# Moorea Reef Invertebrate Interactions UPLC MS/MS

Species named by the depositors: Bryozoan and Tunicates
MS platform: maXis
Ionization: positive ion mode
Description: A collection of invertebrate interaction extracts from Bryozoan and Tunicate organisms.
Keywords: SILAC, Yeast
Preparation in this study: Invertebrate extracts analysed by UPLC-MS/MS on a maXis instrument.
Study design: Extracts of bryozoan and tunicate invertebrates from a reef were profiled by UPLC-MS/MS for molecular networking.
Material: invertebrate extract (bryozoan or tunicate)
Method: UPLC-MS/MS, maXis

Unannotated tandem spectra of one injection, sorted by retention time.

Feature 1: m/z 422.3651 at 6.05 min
strong (>30%): 422.3593
medium (5-30%): 80.0047 125.0946 173.1304 222.1839 240.0968 251.1832 303.7314 314.8755 317.1454 357.3587 383.1990 420.3417 420.3998

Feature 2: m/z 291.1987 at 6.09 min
strong (>30%): 233.1525 249.1852
medium (5-30%): 104.1059 119.0889 139.0348 174.1002 193.1222 203.1057 217.1214 217.1540 220.1461 222.9276 234.1528 250.1878

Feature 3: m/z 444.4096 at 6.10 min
strong (>30%): 132.0984 338.3375 380.3546 382.3686 383.3680 442.3872
medium (5-30%): 131.0888 235.9473 331.1953 336.3214 339.3479 381.3513 426.3983 441.3719

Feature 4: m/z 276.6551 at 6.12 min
strong (>30%): 112.9921 180.9492 211.1438 215.1026 223.1195 225.0991 227.1527 231.1222 232.1137 234.9505 236.0911 243.1104 244.1439 258.1248

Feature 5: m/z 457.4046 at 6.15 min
strong (>30%): 112.0762 116.0690 121.1030 313.2713 314.2790 380.3111 398.3252 399.3291 457.3987
medium (5-30%): 158.0839 221.1171 260.7390 287.1999 443.2574

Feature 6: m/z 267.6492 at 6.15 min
strong (>30%): 104.1049 112.9908 125.0022 130.9987 147.0362 154.9399 184.0722 191.0759 198.9694 201.0622 210.9647 218.1312 228.9714 256.2652

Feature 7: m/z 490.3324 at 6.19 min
strong (>30%): 87.0692 120.9650 132.1002 156.0304 180.0738 246.1245 313.2873 383.3745 426.3901 431.2525 432.2589 457.8769 472.3143 488.4182

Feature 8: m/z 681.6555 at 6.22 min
strong (>30%): 352.3176
medium (5-30%): 353.3208 362.3405 513.7305 515.2779 524.2106 542.4898 543.4905
weak (<5%): 109.0978 296.2733 350.9272 522.1134 553.3205 597.4047

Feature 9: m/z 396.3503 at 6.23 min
strong (>30%): 338.3402
medium (5-30%): 131.0887 133.0843 136.9309 177.9899 193.1570 197.9827 251.9055 264.2736 293.3464 296.1225 312.8987 368.0999 385.2224

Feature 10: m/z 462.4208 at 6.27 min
strong (>30%): 356.3525 400.3783 462.4149
medium (5-30%): 65.0977 205.1115 221.2380 236.1519 268.2982 298.2450 357.3514 358.3596 401.3782 417.2426 460.2034

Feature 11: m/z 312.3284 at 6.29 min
strong (>30%): 112.9900 154.9391 162.1006 176.9724 180.9636 206.0406 276.9016 294.9275 312.3276
medium (5-30%): 97.9828 105.1103 175.1462 214.1716 235.9916

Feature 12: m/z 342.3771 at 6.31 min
strong (>30%): 97.9670 174.1837 342.3729
medium (5-30%): 143.0144 187.0282 189.1339 200.1490 207.1109 212.2373 228.1936 238.9536 298.3047 321.3922 325.3730

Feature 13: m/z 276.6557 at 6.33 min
strong (>30%): 136.9311 149.0236 167.0426 184.0732 210.9731 254.9901
medium (5-30%): 112.9911 144.8661 147.0117 207.0908 228.9664 231.9313 233.9287 236.9164

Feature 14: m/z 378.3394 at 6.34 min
strong (>30%): 104.1058 122.1006 128.9861 131.0909 136.9291 192.9633 213.1712 236.1639 240.9963 313.3225 330.0861 337.2469 340.9167 354.0260

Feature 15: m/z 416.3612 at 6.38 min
strong (>30%): 256.2621 324.3245 416.3606
medium (5-30%): 102.0919 146.1186 162.1133 252.1994 256.3159 257.2703 313.9024 325.3303 356.3524 357.3545 368.3502

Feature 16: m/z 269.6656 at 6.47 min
strong (>30%): 81.9377 127.0735 136.9324 162.9460 179.1064 184.0742 206.0165 210.9618 226.0079 228.9789 236.9852 240.0191 254.0127 255.0020

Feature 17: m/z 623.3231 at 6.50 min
strong (>30%): 265.0073 283.0152 623.3160
medium (5-30%): 136.0794 141.1395 203.0497 212.9424 240.1731 265.2255 341.3063 365.3020 443.2545 461.2643 463.2513

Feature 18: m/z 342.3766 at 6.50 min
strong (>30%): 136.9346 174.1865 230.2473 286.3131 324.3585 342.3723
medium (5-30%): 104.1072 140.0493 154.9517 170.0667 213.2385 225.1039 317.0007 326.3389

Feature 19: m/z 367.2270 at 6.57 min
strong (>30%): 95.0812 114.0049 122.0945 125.1328 136.9301 155.0905 159.1166 170.0410 177.9913 196.0030 211.0631 221.0582 247.2433 294.3269

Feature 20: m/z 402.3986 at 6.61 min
strong (>30%): 340.3540
medium (5-30%): 136.9299 165.0542 205.9966 246.9930 296.1025 302.6964 304.8839 338.3320 338.3738 341.3577 368.2151 384.3857 385.3870

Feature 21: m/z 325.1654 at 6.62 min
strong (>30%): 92.0568 112.9898 129.0723 139.0063 145.0964 150.9497 157.0110 162.9482 190.9495 203.0838 206.1051 236.0025 255.9998 287.0113

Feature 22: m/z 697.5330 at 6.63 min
strong (>30%): 288.9182 449.1647 542.4943 543.4870 544.5062 545.5079 640.4663 641.4687
medium (5-30%): 298.3046 380.4325 459.2361 485.3456 526.5032 622.4725

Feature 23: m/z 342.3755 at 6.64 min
strong (>30%): 230.2418 342.3751
medium (5-30%): 110.1037 147.0194 149.0133 149.0643 154.9394 159.0337 174.2081 212.2330 226.0989 231.0212 236.9202 268.2991

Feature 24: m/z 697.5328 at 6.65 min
strong (>30%): 542.4887 544.5037 545.5155 640.4675 641.4651
medium (5-30%): 121.1162 140.0514 260.2255 526.5098 543.4993 544.2868 556.4916 557.5090 560.5056

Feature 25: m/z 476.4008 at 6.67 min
strong (>30%): 104.1069 132.1066 145.9973 176.9904 184.0808 210.9647 240.1054 256.2607 300.2915 302.6686 431.2514 432.2564 474.3412 474.3804

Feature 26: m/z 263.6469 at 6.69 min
strong (>30%): 118.9187 119.0217 136.9297 143.9942 152.9527 154.9414 165.1640 176.9674 190.9632 192.9555 198.9301 201.0762 212.9187 230.9908

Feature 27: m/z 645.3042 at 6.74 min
strong (>30%): 286.9902 465.2371 520.5124 645.3016
medium (5-30%): 211.1095 216.9906 287.1430 380.3476 419.1892 502.4923 521.5092 613.2953 641.4136 643.4319

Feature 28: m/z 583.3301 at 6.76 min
strong (>30%): 155.0085 261.0360 341.3024 458.2606
medium (5-30%): 91.0577 98.9856 154.9691 239.0126 286.9978 323.9940 342.3071 497.2220 518.3615 580.5352

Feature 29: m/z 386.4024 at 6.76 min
strong (>30%): 324.3607 386.3975
medium (5-30%): 132.0906 146.1212 152.8790 156.1720 212.2390 214.9265 235.0136 267.1564 324.3260 325.3609 354.3364 384.3763

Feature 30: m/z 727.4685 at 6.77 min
strong (>30%): 373.1397 378.3406 380.3509 381.3485 574.5198 727.4593
medium (5-30%): 104.0675 129.0498 140.0594 165.0976 364.2604 365.3012 377.2040 462.2845
